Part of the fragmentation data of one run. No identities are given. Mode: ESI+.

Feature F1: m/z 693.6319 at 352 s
#mass/charge	intensity %
675.604	100
551.487	54
676.606	51
257.136	47
328.777	47
344.764	46
578.929	46
286.841	44
173.074	43
550.512	43
241.027	42
530.203	40
439.326	39
552.830	39
184.981	38
291.020	38
691.439	37
277.074	35
519.257	35
671.673	35
301.136	34
446.725	34

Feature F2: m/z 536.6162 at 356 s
#mass/charge	intensity %
536.616	100
282.282	21
274.807	8
281.299	6
185.887	5
265.170	5
471.796	5
269.103	4
305.123	4
256.257	4
399.119	4
393.217	4
533.541	4
218.867	4
172.863	3
374.167	3
190.889	3
355.039	3
453.778	3
493.584	3
455.525	3
229.101	3

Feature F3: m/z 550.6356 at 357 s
#mass/charge	intensity %
550.630	100
272.196	4
324.015	4
535.065	3
298.097	3
190.902	3
210.975	3
158.965	3
549.055	3
228.922	3
531.480	3
191.032	3
369.797	3
261.101	3
296.326	3
318.802	3
375.867	3
543.587	3
220.974	2
215.184	2
298.047	2
380.916	2

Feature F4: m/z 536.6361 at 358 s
#mass/charge	intensity %
281.294	100
299.308	95
282.286	83
283.280	49
371.160	47
489.804	47
459.274	46
171.016	39
280.866	39
475.263	37
272.966	34
125.028	33
382.802	33
534.435	33
225.015	32
276.815	31
470.721	31
80.948	30
213.129	29
365.057	29
408.450	29
464.833	29

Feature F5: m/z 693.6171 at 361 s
#mass/charge	intensity %
693.615	100
675.596	23
184.890	10
437.202	9
441.318	9
691.569	7
627.353	7
198.861	7
412.772	6
549.479	6
691.445	6
167.919	6
579.357	6
289.946	6
497.720	5
676.603	5
677.594	5
289.070	5
413.828	5
190.899	5
208.891	5
328.959	5

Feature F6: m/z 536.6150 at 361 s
#mass/charge	intensity %
282.279	100
536.617	74
281.295	46
299.306	30
283.285	29
300.310	9
136.053	6
80.944	5
107.966	5
250.853	5
382.795	5
172.868	4
498.292	4
214.008	4
285.006	4
491.816	4

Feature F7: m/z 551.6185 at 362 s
#mass/charge	intensity %
299.309	100
298.345	87
283.267	85
269.001	80
284.820	75
245.045	69
379.361	69
417.776	69
279.158	67
416.705	60
450.370	60
256.829	58
384.928	58
323.146	56
549.218	56
331.990	55
339.103	55
379.272	55
425.903	55
282.279	53
390.001	53
329.001	51

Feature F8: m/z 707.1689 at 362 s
#mass/charge	intensity %
707.170	100
447.117	3
446.120	3
357.066	3
336.284	2
251.871	2
691.208	2
523.687	2
225.041	2
429.095	2
80.945	1
373.132	1
430.102	1
383.307	1
703.088	1
703.498	1
270.992	1
314.958	1
353.384	1
528.586	1
416.727	1
266.846	1

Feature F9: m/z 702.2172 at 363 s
#mass/charge	intensity %
281.050	100
355.071	89
223.064	72
429.089	57
371.110	56
445.122	55
372.104	51
224.065	47
357.073	39
559.513	38
447.111	28
341.021	27
448.109	27
430.093	26
699.542	26
702.213	25
361.041	25
560.500	24
371.055	24
359.029	22
253.016	22
324.985	21

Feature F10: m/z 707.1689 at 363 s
#mass/charge	intensity %
707.169	100
357.069	2
373.101	1
644.021	1
372.094	1
431.087	1
371.104	1
223.059	1
447.117	1
266.999	1
361.028	1
430.092	1
355.077	1
446.133	1
281.068	1
342.011	1
356.069	1
368.738	1
359.027	1
512.701	1
338.116	1
503.756	1

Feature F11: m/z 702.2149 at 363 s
#mass/charge	intensity %
355.072	100
371.102	55
356.072	53
429.093	36
445.119	32
341.020	29
297.083	28
372.108	26
223.064	25
359.021	19
281.051	16
225.042	16
299.062	14
360.024	14
373.102	14
167.055	14
357.063	13
431.088	12
446.121	11
207.031	10
225.063	10
448.108	10

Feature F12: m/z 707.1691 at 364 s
#mass/charge	intensity %
707.168	100
373.107	2
447.113	2
357.069	2
149.042	1
223.058	1
267.999	1
430.079	1
448.125	1
355.083	1
375.095	1
498.928	1
644.023	1
372.167	1
191.006	1
369.896	1
538.297	1
332.834	1
371.096	1
416.728	1
136.048	1
419.726	1

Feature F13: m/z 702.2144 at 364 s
#mass/charge	intensity %
355.070	100
371.098	97
559.522	40
445.119	35
429.084	34
372.101	32
431.082	29
207.033	28
281.053	27
446.133	24
299.060	24
644.018	21
297.082	20
285.010	19
362.013	19
511.414	19
373.103	18
645.061	18
422.747	16
478.685	16
644.824	16
504.099	15

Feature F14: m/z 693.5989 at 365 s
#mass/charge	intensity %
675.602	100
252.901	34
525.417	33
225.883	31
439.313	31
468.990	30
690.468	29
528.321	28
691.161	28
361.224	27
438.904	27
550.505	27
624.141	27
80.948	26
498.916	26
311.306	25
281.294	23
637.333	23
677.576	23
187.043	22
266.983	22
631.427	22

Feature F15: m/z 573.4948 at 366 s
#mass/charge	intensity %
573.496	100
80.946	20
402.902	16
301.155	15
401.755	14
571.445	12
198.189	12
410.962	12
313.334	12
372.944	12
235.866	11
409.875	11
430.727	11
571.580	10
193.993	10
251.129	10
431.130	9
510.324	9
551.974	9
229.135	9
327.939	9
228.014	8

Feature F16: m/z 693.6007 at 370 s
#mass/charge	intensity %
676.612	100
675.608	99
538.826	55
565.867	42
685.380	41
286.989	39
391.304	39
196.862	36
285.141	33
666.566	33
354.978	32
381.321	31
630.971	31
341.207	31
679.585	31
187.992	30
418.980	30
536.677	30
653.070	29
266.860	26
442.812	26
632.975	26

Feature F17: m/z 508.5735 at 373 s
#mass/charge	intensity %
223.894	100
439.970	95
338.913	93
176.030	91
462.752	88
212.236	86
441.292	81
251.119	79
198.864	76
291.859	76
449.284	74
460.684	71
507.020	71
336.884	69
426.139	67
305.959	62
216.919	60
348.926	60
505.412	60
506.287	60
312.168	57
371.165	57

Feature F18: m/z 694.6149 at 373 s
#mass/charge	intensity %
694.615	100
675.599	40
676.627	26
461.382	23
404.740	15
439.312	15
603.645	13
467.311	12
530.347	12
679.615	11
502.772	11
304.954	10
344.819	10
573.412	10
206.891	10
336.762	10
473.056	10
490.844	10
649.991	10
177.046	10
516.707	10
522.339	9

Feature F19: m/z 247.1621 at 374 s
#mass/charge	intensity %
124.086	100
247.165	24
148.087	18
125.089	14
124.055	9
80.952	8
189.118	7
182.890	7
236.847	6
123.114	6
186.131	6
201.866	5
212.881	5
222.826	4

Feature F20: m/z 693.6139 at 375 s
#mass/charge	intensity %
693.612	100
675.598	19
678.598	9
231.096	9
676.615	8
673.536	8
677.615	7
497.383	7
549.641	7
623.073	6
231.136	6
615.043	5
603.830	5
80.948	5
315.181	5
406.327	5
315.907	4
469.254	4
609.331	4
385.734	4
576.101	4
655.466	4

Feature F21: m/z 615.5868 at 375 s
#mass/charge	intensity %
615.581	100
559.526	9
354.960	6
455.987	6
402.868	6
492.705	6
581.430	6
379.322	5
265.250	5
364.761	5
324.889	5
350.019	5
332.756	4
336.808	4
242.841	4
467.009	4
612.463	4
439.762	4
387.862	4
258.891	3
433.894	3
453.708	3

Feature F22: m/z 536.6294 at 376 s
#mass/charge	intensity %
282.280	100
299.310	40
453.791	16
281.292	16
283.287	14
466.700	9
426.803	8
83.021	7
107.966	7
499.282	7
416.097	7
211.201	7
206.088	7
256.271	7
348.001	7
281.050	6
285.106	6
216.925	6
347.038	6
455.776	6
311.140	6
136.972	5

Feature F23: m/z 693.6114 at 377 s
#mass/charge	intensity %
693.616	100
439.320	9
549.497	8
335.965	6
675.615	6
690.544	6
187.996	5
521.889	5
575.368	5
676.625	5
288.836	5
372.739	5
372.799	5
441.324	5
677.603	5
651.743	5
158.971	5
329.800	5
646.773	5
376.123	4
216.929	4
367.033	4

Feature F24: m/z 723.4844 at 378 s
#mass/charge	intensity %
685.435	100
664.461	29
686.431	25
663.448	24
551.324	15
607.394	13
190.008	11
665.449	10
648.030	9
140.068	7
687.450	7
291.189	7
390.677	6
405.016	6
361.004	6
406.984	6
331.190	6
365.018	6
322.284	6
390.719	6
441.209	6
515.814	6

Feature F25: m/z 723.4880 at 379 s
#mass/charge	intensity %
685.438	100
663.463	45
686.439	39
551.328	20
664.458	15
607.392	13
495.265	12
665.460	8
608.390	7
552.338	6
346.202	6
194.998	5
679.267	5
446.729	5
556.798	5
383.146	4
259.025	4
364.786	4
393.090	4
440.894	4

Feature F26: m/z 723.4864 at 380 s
#mass/charge	intensity %
685.435	100
686.434	32
663.451	25
664.457	17
607.387	12
495.273	10
551.325	5
607.302	5
496.288	5
687.445	5
253.010	5
608.397	5

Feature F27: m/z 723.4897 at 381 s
#mass/charge	intensity %
685.433	100
686.443	38
663.454	28
607.390	17
664.458	15
551.332	15
495.271	7
608.401	7
665.459	4

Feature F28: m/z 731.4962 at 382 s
#mass/charge	intensity %
686.432	100
687.440	56
688.440	31
729.389	14
591.342	14
257.953	13
543.356	12
107.966	10
406.998	10
433.163	10
498.781	10
295.091	9
307.154	9
400.917	9
239.073	9
727.585	9
345.764	9
378.329	9
587.535	9
704.449	9
729.246	9
124.081	8

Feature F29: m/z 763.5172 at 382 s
#mass/charge	intensity %
101.071	100
102.070	16
307.162	13
339.191	10
437.449	10
80.947	10
441.134	9
256.822	9
304.004	9
761.612	9
425.302	8
683.979	8
228.975	8
333.953	8
726.975	8
247.978	8
676.594	8
402.730	7
415.220	7
572.346	7
601.486	7
604.723	7

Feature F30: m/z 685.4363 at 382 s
#mass/charge	intensity %
685.435	100
664.458	1

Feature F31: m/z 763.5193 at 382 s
#mass/charge	intensity %
101.069	100
708.168	17
318.788	14
301.005	14
378.335	14
646.824	13
263.966	12
378.453	12
427.974	12
746.540	11
507.741	11
596.056	11
616.555	11
434.100	11
760.571	11
454.967	10
414.967	10
533.447	10
599.828	10
630.528	10
649.693	10
396.716	9

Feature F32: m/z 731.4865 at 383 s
#mass/charge	intensity %
687.442	100
686.434	67
688.460	36
256.821	19
403.182	15
442.673	13
685.461	13
393.019	12
237.116	12
575.817	11
446.283	11
493.294	11
564.919	11
686.231	10
712.788	9
294.894	9
553.873	9
690.477	9
87.974	9
281.845	9
539.014	9
575.724	8

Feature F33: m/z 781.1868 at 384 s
#mass/charge	intensity %
781.187	100
356.072	9
355.070	7
372.100	6
371.102	5
300.072	4
373.096	4
282.050	4
281.051	4
357.064	4
431.096	3
209.028	3
445.134	3
114.065	3
297.080	3
664.483	2
285.009	2
221.085	2
359.027	2
116.104	2
225.064	2
239.091	2

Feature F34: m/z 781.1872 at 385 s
#mass/charge	intensity %
781.186	100
373.099	6
372.102	4
223.062	3
431.095	3
371.102	3
355.072	3
358.064	2
357.066	2
446.121	2
445.123	2
447.111	2
356.074	2
375.089	2
341.021	1
430.090	1
225.061	1
448.129	1
297.090	1
663.457	1
124.084	1
778.606	1

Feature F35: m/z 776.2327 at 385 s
#mass/charge	intensity %
371.104	100
355.070	86
297.083	44
429.083	42
281.051	39
356.068	38
446.115	36
299.061	30
357.065	27
341.014	26
372.105	26
223.065	24
373.101	23
445.125	22
267.000	19
431.084	19
359.032	16
285.009	15
503.105	13
298.077	13
776.239	13
167.055	13

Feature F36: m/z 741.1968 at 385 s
#mass/charge	intensity %
299.060	100
429.090	51
281.050	44
355.067	35
415.041	31
503.117	30
356.074	28
300.057	28
685.432	27
341.016	24
221.087	22
359.030	22
504.120	19
283.049	18
149.045	18
295.103	18
167.058	16
430.093	15
357.058	14
225.045	14
239.096	13
505.110	13

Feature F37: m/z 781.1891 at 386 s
#mass/charge	intensity %
781.188	100
371.102	7
357.072	5
373.099	4
281.054	4
124.088	4
223.064	4
298.089	3
372.108	3
299.063	3
448.122	3
505.108	3
356.071	2
445.129	2
429.091	2
446.114	2
658.775	2
208.032	2
737.023	2
352.010	2
374.079	2
449.115	2

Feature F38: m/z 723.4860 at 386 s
#mass/charge	intensity %
685.435	100
663.457	43
686.442	36
607.388	17
664.455	15
495.262	15
687.448	11
551.324	8
552.328	6
608.404	4
665.474	4

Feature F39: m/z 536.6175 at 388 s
#mass/charge	intensity %
536.613	100
282.282	14
299.310	11
453.791	6
281.294	6
489.801	6
82.943	5
471.803	5
426.794	4
208.893	4
90.974	3
363.806	3
497.024	3
272.284	3
300.308	3
296.264	3
283.283	3
385.818	3
381.787	3
123.040	3
289.782	3
273.791	3

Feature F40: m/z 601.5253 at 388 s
#mass/charge	intensity %
601.527	100
210.987	11
559.036	11
184.889	10
277.901	10
357.934	10
107.964	9
339.809	9
527.132	9
122.933	8
558.979	8
216.096	8
432.048	8
519.970	8
187.998	8
432.996	8
213.070	7
290.910	7
532.845	7
258.953	7
266.037	7
348.976	7

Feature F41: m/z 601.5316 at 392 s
#mass/charge	intensity %
601.532	100
194.994	21
80.947	16
305.139	12
150.976	12
288.852	12
298.965	12
434.986	12
599.549	12
478.919	11
362.834	11
271.790	11
346.955	11
424.981	11
435.262	11
424.731	10
598.645	10
301.986	10
280.245	10
313.819	10
446.742	10
170.967	10

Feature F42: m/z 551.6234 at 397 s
#mass/charge	intensity %
551.631	100
299.359	9
293.143	7
121.062	7
136.045	6
197.078	5
548.957	5
231.065	5
432.097	5
223.091	5
311.930	5
396.742	5
169.036	5
354.955	5
140.902	4
272.058	4
437.208	4
170.028	4
189.894	4
381.325	4
385.765	4
549.480	4

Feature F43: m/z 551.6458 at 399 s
#mass/charge	intensity %
198.869	100
153.035	91
270.955	83
262.117	74
245.954	70
365.997	70
382.018	70
371.095	68
466.655	66
310.309	62
509.731	60
196.858	57
281.843	55
401.789	51
408.137	51
417.372	49
490.897	47
168.073	45
208.890	45
267.277	45
311.309	42
284.145	40

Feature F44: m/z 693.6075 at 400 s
#mass/charge	intensity %
693.616	100
675.607	28
691.131	17
676.608	13
143.107	12
273.997	10
352.817	10
528.983	9
647.423	9
278.811	8
529.048	8
175.051	8
196.863	8
503.036	8
267.002	7
415.013	7
531.978	7
237.118	7
598.748	7
190.905	7
581.198	7
655.721	7

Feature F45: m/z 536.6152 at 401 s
#mass/charge	intensity %
536.612	100
489.802	21
299.303	9
453.782	8
283.286	8
254.817	7
364.178	7
318.793	6
363.796	6
281.292	6
533.376	6
357.783	6
381.794	5
298.814	5
285.814	5
165.923	5
400.299	5
113.075	5
282.281	5
332.018	5
365.195	5
184.885	4

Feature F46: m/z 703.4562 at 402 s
#mass/charge	intensity %
703.454	100
644.013	29
242.847	20
208.034	13
344.016	13
371.103	13
493.010	12
197.935	12
362.937	12
534.272	12
247.835	11
251.078	11
224.067	11
355.065	11
437.202	11
282.833	10
367.764	10
599.069	10
365.057	10
380.179	10
180.078	9
256.824	9

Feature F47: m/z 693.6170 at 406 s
#mass/charge	intensity %
693.615	100
675.603	15
676.595	15
409.902	10
191.039	9
691.404	9
677.574	9
240.857	8
383.173	8
677.614	8
517.303	7
657.388	7
638.360	6
691.701	6
631.020	6
677.359	6
222.835	5
472.712	5
442.923	5
82.936	5
107.967	5
330.937	5

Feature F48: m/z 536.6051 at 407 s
#mass/charge	intensity %
282.286	100
299.311	33
489.814	29
497.024	23
468.973	21
215.787	20
475.299	19
320.803	19
251.144	18
408.782	18
245.112	18
424.785	18
324.981	17
264.858	16
283.290	16
289.047	16
303.914	16
473.774	16
153.028	15
409.158	15
364.328	15
416.066	15

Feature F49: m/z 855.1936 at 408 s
#mass/charge	intensity %
855.202	100
355.072	23
356.083	22
445.117	15
197.075	14
365.983	14
811.978	14
524.529	14
241.044	13
529.938	12
335.262	12
525.031	11
678.923	11
753.026	11
340.868	10
384.851	10
516.895	10
168.140	10
267.112	10
263.119	9
535.769	9
299.062	9

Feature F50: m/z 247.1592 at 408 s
#mass/charge	intensity %
124.087	100
148.089	14
135.970	11
83.063	6
165.126	6
206.149	5
206.829	5
129.986	5
247.163	4
189.113	4

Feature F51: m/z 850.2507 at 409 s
#mass/charge	intensity %
355.069	100
371.102	95
356.064	46
359.030	45
285.007	38
445.126	35
429.094	28
341.021	26
357.068	26
342.028	21
503.116	20
281.052	19
299.057	19
577.117	17
266.996	17
373.096	16
149.048	16
447.127	16
223.063	16
372.097	16
282.051	14
430.090	13

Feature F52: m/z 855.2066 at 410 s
#mass/charge	intensity %
855.205	100
355.073	10
371.110	7
356.068	5
372.102	5
302.062	5
373.093	5
446.110	3
299.061	3
447.122	3
359.033	3
445.118	3
357.074	3
404.198	3
208.884	2
344.291	2
851.248	2
853.251	2
797.641	2
281.055	2
852.244	2
225.067	2

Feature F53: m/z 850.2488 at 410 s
#mass/charge	intensity %
355.073	100
371.099	79
223.064	53
356.068	38
429.091	34
225.045	33
359.027	25
372.103	24
445.125	23
430.091	21
297.080	20
415.032	17
357.073	16
446.114	16
281.055	15
226.036	12
357.046	12
341.019	11
349.969	11
219.083	11
240.088	11
447.312	11

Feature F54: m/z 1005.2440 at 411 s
#mass/charge	intensity %
1003.243	100
1005.252	50
469.890	12
316.836	10
374.864	10
446.662	10
355.070	10
400.735	10
282.057	9
556.865	9
781.172	9
411.910	9
342.775	8
913.784	8
323.769	8
430.088	8
828.604	8
613.018	8
971.002	7
198.819	7
359.028	7
373.096	7

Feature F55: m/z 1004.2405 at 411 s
#mass/charge	intensity %
1004.247	100
372.103	34
355.073	21
82.944	18
445.124	17
373.106	15
1000.334	14
836.319	13
411.311	12
246.950	11
374.103	11
717.804	10
1002.679	10
320.150	10
287.006	9
165.925	9
343.033	9
417.038	9
293.227	9
476.003	9
256.818	9
355.036	9

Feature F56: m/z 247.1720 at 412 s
#mass/charge	intensity %
124.086	100
80.949	24
206.146	10
125.090	9
129.942	8
207.139	8
148.087	7
219.930	6
190.042	6
165.117	6
107.953	5
115.965	5
163.971	4
117.958	4

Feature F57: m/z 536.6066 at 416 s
#mass/charge	intensity %
536.613	100
281.299	10
453.778	10
489.805	8
244.846	8
376.921	7
408.782	7
157.985	7
251.125	7
80.947	6
379.775	6
187.993	6
173.988	6
318.798	6
159.036	6
298.805	6
353.882	6
515.375	6
245.069	5
245.856	5
256.818	5
471.801	5

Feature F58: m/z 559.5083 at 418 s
#mass/charge	intensity %
198.867	100
529.826	93
437.202	84
136.050	75
145.954	75
318.891	68
493.223	66
123.117	64
538.191	64
239.056	61
373.084	59
516.198	59
82.946	57
489.696	57
220.913	54
463.707	54
517.597	54
557.469	54
280.261	46
364.850	46
504.840	46
277.832	45

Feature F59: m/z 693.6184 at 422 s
#mass/charge	intensity %
693.614	100
675.616	8
691.581	7
676.606	5
677.611	5
90.973	5
320.889	5
648.833	5
438.222	5
624.006	5
646.998	5
508.977	4
586.537	4
644.595	4
316.782	4
575.015	4
311.912	4
676.302	4
509.094	4
690.997	4
207.062	4
675.579	4

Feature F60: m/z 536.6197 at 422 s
#mass/charge	intensity %
536.614	100
282.279	22
489.817	8
363.787	7
300.310	6
211.017	6
504.280	6
302.916	5
315.128	5
344.853	5
505.881	5
200.867	5
251.024	5
312.303	5
507.806	5
170.964	5
337.816	5
80.946	5
311.138	5
534.417	5
254.948	4
257.981	4

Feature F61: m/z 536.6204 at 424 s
#mass/charge	intensity %
536.614	100
282.277	13
327.014	11
80.947	10
299.310	9
369.797	8
368.142	8
281.297	7
96.915	7
489.776	7
489.810	7
83.021	6
379.782	6
247.241	6
392.817	5
181.875	5
499.383	5
307.795	5
497.276	5
164.927	4
180.871	4
200.863	4

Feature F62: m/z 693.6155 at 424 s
#mass/charge	intensity %
693.618	100
675.601	17
202.941	9
206.898	9
370.742	8
445.159	7
678.581	7
423.320	7
531.485	7
333.834	7
429.116	7
295.999	6
229.080	6
336.992	6
416.964	6
422.869	6
645.969	6
281.002	6
308.813	6
349.197	6
356.927	6
247.089	5

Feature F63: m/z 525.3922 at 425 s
#mass/charge	intensity %
525.391	100
522.593	75
107.966	20
92.998	19
472.316	17
523.214	16
523.595	14
523.315	14
523.433	13
523.244	13
132.986	12
212.937	12
496.977	12
522.309	11
522.993	11
190.901	10
335.214	10
359.123	10
395.208	10
90.977	9
507.409	9
273.990	9

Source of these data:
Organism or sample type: Homo sapiens
MS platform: maXis
Sample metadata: run type: standard
Study: DrugMetabolism
Accession: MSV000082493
